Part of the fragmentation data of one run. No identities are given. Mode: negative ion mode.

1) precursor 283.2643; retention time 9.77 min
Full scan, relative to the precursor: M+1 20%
m/z | intensité
283.2637 | 1000
244.0146 | 33

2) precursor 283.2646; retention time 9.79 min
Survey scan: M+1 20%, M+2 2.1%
m/z | intensité
283.2643 | 1000
239.0768 | 47

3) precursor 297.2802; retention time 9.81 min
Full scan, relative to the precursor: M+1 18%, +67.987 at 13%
m/z | intensité
297.2792 | 1000

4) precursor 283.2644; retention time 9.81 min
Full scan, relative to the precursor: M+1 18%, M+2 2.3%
m/z | intensité
283.2647 | 1000

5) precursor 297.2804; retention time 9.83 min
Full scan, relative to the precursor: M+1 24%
m/z | intensité
297.2795 | 1000
297.0433 | 236

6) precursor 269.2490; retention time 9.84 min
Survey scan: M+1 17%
m/z | intensité
269.2477 | 1000

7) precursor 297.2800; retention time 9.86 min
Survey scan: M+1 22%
m/z | intensité
297.2806 | 1000
214.9139 | 148

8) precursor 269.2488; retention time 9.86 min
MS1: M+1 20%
m/z | intensité
269.2462 | 1000

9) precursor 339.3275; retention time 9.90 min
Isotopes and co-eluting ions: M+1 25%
m/z | intensité
339.3277 | 1000

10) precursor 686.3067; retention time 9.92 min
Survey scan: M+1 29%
m/z | intensité
641.5726 | 1000
312.2899 | 655

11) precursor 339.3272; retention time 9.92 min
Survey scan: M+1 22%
m/z | intensité
339.3268 | 1000
295.2695 | 114

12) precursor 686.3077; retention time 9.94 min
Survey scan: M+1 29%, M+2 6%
m/z | intensité
684.4789 | 332
642.5792 | 336
641.5721 | 1000
477.2762 | 182
312.2900 | 555
134.8954 | 304

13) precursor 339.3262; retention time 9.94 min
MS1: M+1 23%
m/z | intensité
339.3285 | 1000

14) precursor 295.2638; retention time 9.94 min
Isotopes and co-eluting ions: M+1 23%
m/z | intensité
295.2589 | 1000

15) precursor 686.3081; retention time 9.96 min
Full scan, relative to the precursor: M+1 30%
m/z | intensité
684.4774 | 173
642.5788 | 217
641.5723 | 1000
536.2898 | 181
313.2953 | 234
312.2902 | 566

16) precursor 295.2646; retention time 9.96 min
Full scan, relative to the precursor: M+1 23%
m/z | intensité
295.2646 | 1000
221.1504 | 188

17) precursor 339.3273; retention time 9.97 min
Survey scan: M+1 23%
m/z | intensité
339.3246 | 1000

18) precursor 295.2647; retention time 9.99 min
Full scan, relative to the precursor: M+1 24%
m/z | intensité
295.2655 | 1000

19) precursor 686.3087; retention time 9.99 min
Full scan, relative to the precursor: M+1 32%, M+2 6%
m/z | intensité
684.4872 | 259
642.5740 | 538
641.5787 | 1000
496.2878 | 388
476.2792 | 272
455.2693 | 408
312.2918 | 918
296.2514 | 374

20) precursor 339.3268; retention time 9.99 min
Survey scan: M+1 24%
m/z | intensité
339.3259 | 1000

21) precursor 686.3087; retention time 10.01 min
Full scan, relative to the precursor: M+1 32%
m/z | intensité
642.5698 | 388
641.5719 | 1000
516.2966 | 255
497.2854 | 230
476.2701 | 236
312.2887 | 988
178.9604 | 249

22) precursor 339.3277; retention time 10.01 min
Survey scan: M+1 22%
m/z | intensité
339.3277 | 1000
295.2663 | 132

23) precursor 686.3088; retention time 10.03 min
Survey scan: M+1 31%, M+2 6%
m/z | intensité
642.5747 | 193
641.6409 | 137
641.5722 | 770
476.2741 | 233
392.0217 | 233
391.0183 | 153
354.3456 | 133
353.3392 | 127
312.2919 | 1000

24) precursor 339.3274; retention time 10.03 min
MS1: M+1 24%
m/z | intensité
339.3253 | 1000

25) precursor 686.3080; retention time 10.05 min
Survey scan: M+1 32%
m/z | intensité
642.5690 | 187
641.5760 | 1000
540.2664 | 187
456.2723 | 191
313.2947 | 196
312.2919 | 617

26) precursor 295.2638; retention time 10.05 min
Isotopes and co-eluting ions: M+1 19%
m/z | intensité
295.2646 | 1000

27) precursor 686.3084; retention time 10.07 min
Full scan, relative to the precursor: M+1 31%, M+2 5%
m/z | intensité
642.5775 | 193
641.5753 | 525
641.5593 | 639
594.3222 | 135
516.2834 | 139
496.2878 | 193
476.2791 | 172
313.2940 | 292
312.2911 | 1000

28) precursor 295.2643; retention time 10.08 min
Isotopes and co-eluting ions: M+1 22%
m/z | intensité
295.2644 | 1000
144.0330 | 50

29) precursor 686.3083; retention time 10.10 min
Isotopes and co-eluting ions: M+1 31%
m/z | intensité
642.5756 | 300
641.5724 | 763
540.2714 | 148
313.2910 | 269
312.2916 | 1000

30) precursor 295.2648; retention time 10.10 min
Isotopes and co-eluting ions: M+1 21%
m/z | intensité
295.2653 | 1000

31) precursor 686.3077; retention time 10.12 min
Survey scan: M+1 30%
m/z | intensité
642.5623 | 136
641.5695 | 1000
516.2850 | 133
496.2762 | 204
476.2750 | 304
313.2942 | 184
312.2910 | 799
264.9906 | 149
126.9069 | 214

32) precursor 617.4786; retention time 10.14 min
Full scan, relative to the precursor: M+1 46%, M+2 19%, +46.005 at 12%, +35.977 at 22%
m/z | intensité
617.4764 | 207
602.4515 | 233
601.4487 | 301
532.3713 | 162
531.3710 | 1000
363.1834 | 508
283.2700 | 123

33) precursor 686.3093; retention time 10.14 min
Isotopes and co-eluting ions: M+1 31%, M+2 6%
m/z | intensité
642.5732 | 357
642.5480 | 210
641.5740 | 763
641.5482 | 447
496.2714 | 192
456.2659 | 170
312.2907 | 1000

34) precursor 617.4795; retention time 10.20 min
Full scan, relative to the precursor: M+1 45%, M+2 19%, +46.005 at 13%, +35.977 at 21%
m/z | intensité
617.4826 | 283
602.4551 | 391
601.4518 | 804
532.3779 | 457
532.3557 | 234
531.3710 | 1000
364.1870 | 342
363.1809 | 560

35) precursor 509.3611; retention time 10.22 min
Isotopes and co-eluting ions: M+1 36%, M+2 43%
m/z | intensité
250.1161 | 873
126.9030 | 1000

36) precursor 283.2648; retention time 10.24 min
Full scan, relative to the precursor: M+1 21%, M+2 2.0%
m/z | intensité
283.2647 | 1000
127.1109 | 40

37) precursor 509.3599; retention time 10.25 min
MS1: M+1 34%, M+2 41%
m/z | intensité
126.9058 | 1000

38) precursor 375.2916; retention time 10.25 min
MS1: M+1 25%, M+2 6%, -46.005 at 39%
m/z | intensité
329.2882 | 1000

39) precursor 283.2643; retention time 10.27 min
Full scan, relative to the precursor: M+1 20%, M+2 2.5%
m/z | intensité
283.2640 | 1000
221.0650 | 15

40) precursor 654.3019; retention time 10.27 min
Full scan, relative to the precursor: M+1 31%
m/z | intensité
312.2923 | 43
112.9858 | 1000
104.3034 | 39

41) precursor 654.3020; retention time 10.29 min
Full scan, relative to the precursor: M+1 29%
m/z | intensité
159.0715 | 33
112.9862 | 1000

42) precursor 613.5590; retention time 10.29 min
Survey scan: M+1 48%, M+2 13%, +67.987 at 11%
m/z | intensité
284.2667 | 123
283.2649 | 1000

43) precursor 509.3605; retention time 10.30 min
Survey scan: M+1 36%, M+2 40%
m/z | intensité
509.4555 | 1000

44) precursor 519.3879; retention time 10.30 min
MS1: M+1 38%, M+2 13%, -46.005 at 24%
m/z | intensité
475.3894 | 65
474.4212 | 55
474.3863 | 636
473.3861 | 1000

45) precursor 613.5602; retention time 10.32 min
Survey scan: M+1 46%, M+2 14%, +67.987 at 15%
m/z | intensité
284.2685 | 139
283.2641 | 1000

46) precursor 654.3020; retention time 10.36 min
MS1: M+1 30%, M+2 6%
m/z | intensité
415.2340 | 77
313.2930 | 71
312.2919 | 529
221.0036 | 50
163.9852 | 59
162.9825 | 1000
125.0977 | 38
118.9925 | 787
112.9861 | 215

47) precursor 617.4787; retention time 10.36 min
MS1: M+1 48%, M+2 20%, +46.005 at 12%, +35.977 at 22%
m/z | intensité
617.4814 | 336
603.4518 | 212
602.4541 | 388
601.4518 | 1000
532.3702 | 287
531.4048 | 145
531.3704 | 394
364.1869 | 293
363.1839 | 901
283.2669 | 186

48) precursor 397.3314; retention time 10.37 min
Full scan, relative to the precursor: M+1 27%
m/z | intensité
397.3353 | 789
127.0399 | 1000

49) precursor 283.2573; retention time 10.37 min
m/z | intensité
283.2643 | 1000
283.1389 | 27

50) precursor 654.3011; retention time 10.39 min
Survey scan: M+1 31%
m/z | intensité
534.3029 | 38
313.2928 | 75
312.2909 | 359
162.9820 | 1000
118.9928 | 435
112.9853 | 62

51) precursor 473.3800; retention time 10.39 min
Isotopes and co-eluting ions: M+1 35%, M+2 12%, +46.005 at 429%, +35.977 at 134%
m/z | intensité
473.3846 | 1000
387.2739 | 168
219.0878 | 240

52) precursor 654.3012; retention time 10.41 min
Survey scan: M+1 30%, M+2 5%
m/z | intensité
534.3046 | 36
313.2934 | 76
312.2898 | 441
165.0170 | 31
162.9824 | 1000
118.9926 | 591
112.9849 | 32

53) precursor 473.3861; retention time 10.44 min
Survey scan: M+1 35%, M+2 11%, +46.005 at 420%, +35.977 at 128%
m/z | intensité
473.3847 | 1000
457.3458 | 170

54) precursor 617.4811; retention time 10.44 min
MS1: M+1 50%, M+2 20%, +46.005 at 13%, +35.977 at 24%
m/z | intensité
617.4799 | 266
603.4391 | 122
602.4546 | 306
601.4513 | 638
533.3760 | 122
532.3728 | 366
531.3743 | 1000
364.1867 | 381
363.1842 | 866

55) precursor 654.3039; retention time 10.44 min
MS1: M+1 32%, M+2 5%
m/z | intensité
313.2968 | 61
312.2898 | 238
162.9826 | 1000
155.0147 | 58
118.9925 | 500
112.9845 | 37

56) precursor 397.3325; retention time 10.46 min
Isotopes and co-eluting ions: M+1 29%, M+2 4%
m/z | intensité
329.2886 | 1000

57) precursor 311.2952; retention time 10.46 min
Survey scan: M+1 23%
m/z | intensité
311.2970 | 1000

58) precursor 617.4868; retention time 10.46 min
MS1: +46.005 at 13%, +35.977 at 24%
m/z | intensité
617.4847 | 307
603.4449 | 181
602.4568 | 283
601.4520 | 717
533.3720 | 178
532.3815 | 268
531.3741 | 545
364.1874 | 214
363.1863 | 1000
126.9055 | 283

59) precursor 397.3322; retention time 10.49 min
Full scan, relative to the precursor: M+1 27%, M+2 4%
m/z | intensité
127.0406 | 1000

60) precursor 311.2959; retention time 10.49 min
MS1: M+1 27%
m/z | intensité
311.2952 | 1000
269.6377 | 339

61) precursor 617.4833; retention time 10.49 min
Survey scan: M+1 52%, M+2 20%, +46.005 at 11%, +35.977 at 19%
m/z | intensité
617.4830 | 244
602.4463 | 330
601.4554 | 552
533.3744 | 137
532.3747 | 182
531.3718 | 485
364.1860 | 474
363.1837 | 1000
127.0415 | 163
126.9060 | 159

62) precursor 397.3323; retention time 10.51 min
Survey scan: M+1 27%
m/z | intensité
397.3345 | 1000
145.0493 | 604
127.0398 | 582
113.0235 | 802

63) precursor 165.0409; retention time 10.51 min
m/z | intensité
149.0091 | 1000

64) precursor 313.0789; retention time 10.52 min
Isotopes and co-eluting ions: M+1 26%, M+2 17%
m/z | intensité
311.2939 | 1000

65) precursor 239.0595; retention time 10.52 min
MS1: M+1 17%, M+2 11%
m/z | intensité
223.0307 | 541
221.0662 | 1000
158.9245 | 635

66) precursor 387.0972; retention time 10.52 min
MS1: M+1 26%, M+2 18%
m/z | intensité
340.3300 | 650
329.2956 | 633
159.0291 | 1000

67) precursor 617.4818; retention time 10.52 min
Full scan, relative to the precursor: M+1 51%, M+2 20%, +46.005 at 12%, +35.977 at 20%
m/z | intensité
617.4758 | 333
602.4513 | 360
601.4509 | 687
532.3733 | 365
531.3732 | 1000
364.1866 | 209
363.1847 | 569

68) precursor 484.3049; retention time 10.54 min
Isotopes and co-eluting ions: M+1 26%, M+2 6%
m/z | intensité
312.2891 | 1000

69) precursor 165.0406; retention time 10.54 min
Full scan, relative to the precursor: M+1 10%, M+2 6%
m/z | intensité
149.0096 | 1000

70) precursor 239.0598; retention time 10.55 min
m/z | intensité
223.0282 | 932
221.0702 | 1000

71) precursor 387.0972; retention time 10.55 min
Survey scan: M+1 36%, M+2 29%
m/z | intensité
339.3271 | 1000

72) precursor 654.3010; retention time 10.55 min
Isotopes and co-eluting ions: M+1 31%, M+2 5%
m/z | intensité
485.3085 | 49
484.3046 | 278
313.2943 | 219
312.2906 | 1000
189.0171 | 234
171.0078 | 110
162.9844 | 43
145.0277 | 102
115.0154 | 33

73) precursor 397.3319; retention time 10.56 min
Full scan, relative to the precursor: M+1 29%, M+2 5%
m/z | intensité
127.0393 | 1000

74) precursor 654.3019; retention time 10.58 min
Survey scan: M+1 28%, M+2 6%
m/z | intensité
485.3097 | 67
484.3045 | 333
313.2954 | 223
312.2915 | 1000
212.9805 | 51
189.0188 | 222
171.0070 | 58
162.9823 | 56
145.0283 | 103
105.0166 | 38

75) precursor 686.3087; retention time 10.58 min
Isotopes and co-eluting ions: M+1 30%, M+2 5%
m/z | intensité
642.5740 | 413
641.5723 | 1000
516.2942 | 96

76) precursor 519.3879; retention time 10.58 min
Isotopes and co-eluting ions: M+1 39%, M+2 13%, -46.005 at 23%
m/z | intensité
475.3915 | 87
475.3763 | 70
474.3868 | 378
473.3857 | 1000
457.3506 | 60
387.2781 | 44
126.9065 | 53

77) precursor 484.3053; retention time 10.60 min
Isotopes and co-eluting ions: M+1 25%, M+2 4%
m/z | intensité
113.0215 | 1000

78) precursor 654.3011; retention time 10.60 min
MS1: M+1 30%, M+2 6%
m/z | intensité
485.3091 | 85
484.3057 | 319
313.2933 | 183
312.2900 | 1000
189.0186 | 167
171.0073 | 62
162.9816 | 87
145.0288 | 224
115.0190 | 41

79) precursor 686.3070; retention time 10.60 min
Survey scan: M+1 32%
m/z | intensité
642.5730 | 500
641.5725 | 1000
540.2490 | 178
456.2685 | 182
313.2975 | 271
312.2968 | 291

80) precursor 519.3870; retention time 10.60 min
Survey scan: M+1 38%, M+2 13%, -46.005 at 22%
m/z | intensité
475.3850 | 120
474.3860 | 428
473.3832 | 1000
219.0826 | 55
112.9854 | 54

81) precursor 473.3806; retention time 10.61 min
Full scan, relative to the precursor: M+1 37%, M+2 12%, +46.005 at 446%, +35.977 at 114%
m/z | intensité
473.3835 | 1000
458.3504 | 146

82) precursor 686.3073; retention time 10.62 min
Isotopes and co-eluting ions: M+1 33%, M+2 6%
m/z | intensité
642.5770 | 294
641.5745 | 1000
641.5497 | 99
354.3432 | 138
312.2893 | 250

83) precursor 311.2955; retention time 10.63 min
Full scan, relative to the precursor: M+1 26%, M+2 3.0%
m/z | intensité
311.2939 | 1000
274.8832 | 70

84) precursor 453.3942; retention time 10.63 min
m/z | intensité
453.3943 | 338
408.2647 | 308
407.2659 | 1000
390.2525 | 144
389.2552 | 593
127.0395 | 233

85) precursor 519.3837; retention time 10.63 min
m/z | intensité
475.3911 | 114
474.3867 | 331
473.3837 | 1000

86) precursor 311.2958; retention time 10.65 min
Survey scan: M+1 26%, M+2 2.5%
m/z | intensité
311.2954 | 1000

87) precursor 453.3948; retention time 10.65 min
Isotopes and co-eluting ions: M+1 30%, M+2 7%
m/z | intensité
453.3937 | 127
408.2701 | 241
407.2654 | 1000
389.2531 | 347
111.0822 | 138

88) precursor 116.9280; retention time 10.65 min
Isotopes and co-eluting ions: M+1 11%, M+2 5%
m/z | intensité
116.9282 | 1000

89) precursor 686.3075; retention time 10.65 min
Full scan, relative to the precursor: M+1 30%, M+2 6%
m/z | intensité
642.5745 | 475
641.5726 | 1000
476.2748 | 133
312.2927 | 147
285.9964 | 137
100.9353 | 133

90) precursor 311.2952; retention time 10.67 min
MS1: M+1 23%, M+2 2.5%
m/z | intensité
311.2960 | 1000
311.1675 | 60

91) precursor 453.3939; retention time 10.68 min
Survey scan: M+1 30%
m/z | intensité
453.3943 | 225
408.2629 | 172
407.2663 | 1000
390.2611 | 202
389.2523 | 211
127.0395 | 371

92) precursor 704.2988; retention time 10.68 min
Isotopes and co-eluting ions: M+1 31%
m/z | intensité
644.6269 | 506
643.5752 | 435
642.5797 | 1000

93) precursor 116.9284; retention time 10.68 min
m/z | intensité
116.9285 | 1000
100.9253 | 579

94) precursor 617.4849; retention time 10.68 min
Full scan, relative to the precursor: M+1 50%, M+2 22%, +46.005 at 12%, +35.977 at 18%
m/z | intensité
617.4811 | 446
602.4487 | 246
601.4518 | 762
532.3702 | 403
531.3758 | 568
364.1837 | 235
363.1854 | 1000
123.0448 | 122

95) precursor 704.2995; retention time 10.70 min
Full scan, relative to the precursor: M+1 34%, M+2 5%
m/z | intensité
644.5795 | 603
642.5770 | 1000

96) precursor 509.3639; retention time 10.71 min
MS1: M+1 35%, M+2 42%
m/z | intensité
509.2592 | 1000

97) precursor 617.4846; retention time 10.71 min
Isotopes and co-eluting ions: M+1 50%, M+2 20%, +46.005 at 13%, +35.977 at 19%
m/z | intensité
617.4785 | 594
615.3934 | 201
602.4487 | 484
601.4532 | 876
533.3751 | 177
532.3707 | 332
531.3693 | 837
365.1844 | 307
364.1871 | 191
363.1849 | 1000

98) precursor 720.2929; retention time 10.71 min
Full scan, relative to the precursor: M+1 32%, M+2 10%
m/z | intensité
370.0689 | 629
328.2825 | 1000
313.2922 | 645

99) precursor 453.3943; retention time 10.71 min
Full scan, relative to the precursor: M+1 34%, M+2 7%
m/z | intensité
453.3927 | 542
408.2682 | 453
407.2645 | 1000
390.2576 | 197
389.2551 | 409
127.0409 | 424

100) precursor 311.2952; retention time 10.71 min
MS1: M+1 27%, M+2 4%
m/z | intensité
311.2941 | 1000

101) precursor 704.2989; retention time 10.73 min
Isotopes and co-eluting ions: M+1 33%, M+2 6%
m/z | intensité
642.5790 | 975
313.2962 | 417
312.2921 | 1000

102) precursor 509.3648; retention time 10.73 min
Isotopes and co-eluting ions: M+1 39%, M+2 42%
m/z | intensité
143.0695 | 1000

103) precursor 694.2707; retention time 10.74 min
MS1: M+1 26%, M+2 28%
m/z | intensité
117.9269 | 1000

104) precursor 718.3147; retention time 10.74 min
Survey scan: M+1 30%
m/z | intensité
681.4254 | 242
669.6028 | 268
313.2948 | 399
312.2947 | 1000

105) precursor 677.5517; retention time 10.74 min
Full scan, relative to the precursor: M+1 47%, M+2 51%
m/z | intensité
126.9048 | 1000

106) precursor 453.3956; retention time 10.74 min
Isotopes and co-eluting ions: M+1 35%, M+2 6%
m/z | intensité
453.3960 | 419
435.3760 | 183
408.2703 | 169
408.2624 | 187
407.2660 | 1000
390.2612 | 165
389.2535 | 449
365.3231 | 180
127.0407 | 719

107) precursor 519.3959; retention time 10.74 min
m/z | intensité
475.3849 | 82
474.3895 | 379
473.3867 | 1000
219.0919 | 47

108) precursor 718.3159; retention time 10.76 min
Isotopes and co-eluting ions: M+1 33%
m/z | intensité
313.2955 | 390
312.2914 | 1000

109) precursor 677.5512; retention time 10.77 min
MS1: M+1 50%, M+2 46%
m/z | intensité
126.9050 | 1000

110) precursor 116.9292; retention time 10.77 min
m/z | intensité
116.9283 | 1000
100.9262 | 614

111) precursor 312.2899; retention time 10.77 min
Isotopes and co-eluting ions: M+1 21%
m/z | intensité
312.3022 | 276
311.2965 | 1000

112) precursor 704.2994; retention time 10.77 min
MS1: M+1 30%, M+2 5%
m/z | intensité
642.5748 | 1000
312.2902 | 451

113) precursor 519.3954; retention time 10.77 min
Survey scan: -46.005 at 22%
m/z | intensité
475.3810 | 64
474.3878 | 364
473.3851 | 1000

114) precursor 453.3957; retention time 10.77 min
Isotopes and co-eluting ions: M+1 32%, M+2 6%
m/z | intensité
453.3943 | 390
409.2615 | 124
408.2695 | 234
407.2650 | 1000
389.2550 | 559
127.0407 | 339

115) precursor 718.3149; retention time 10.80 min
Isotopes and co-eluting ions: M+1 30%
m/z | intensité
313.2963 | 285
312.2926 | 1000
281.2514 | 122

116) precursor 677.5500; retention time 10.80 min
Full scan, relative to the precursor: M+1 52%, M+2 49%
m/z | intensité
126.9059 | 1000

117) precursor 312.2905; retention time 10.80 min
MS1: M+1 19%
m/z | intensité
274.8797 | 1000
264.2736 | 834

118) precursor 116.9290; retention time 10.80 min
m/z | intensité
116.9280 | 1000
100.9265 | 389

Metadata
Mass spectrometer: Bruker timsTOF
Run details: run type: blank
Title: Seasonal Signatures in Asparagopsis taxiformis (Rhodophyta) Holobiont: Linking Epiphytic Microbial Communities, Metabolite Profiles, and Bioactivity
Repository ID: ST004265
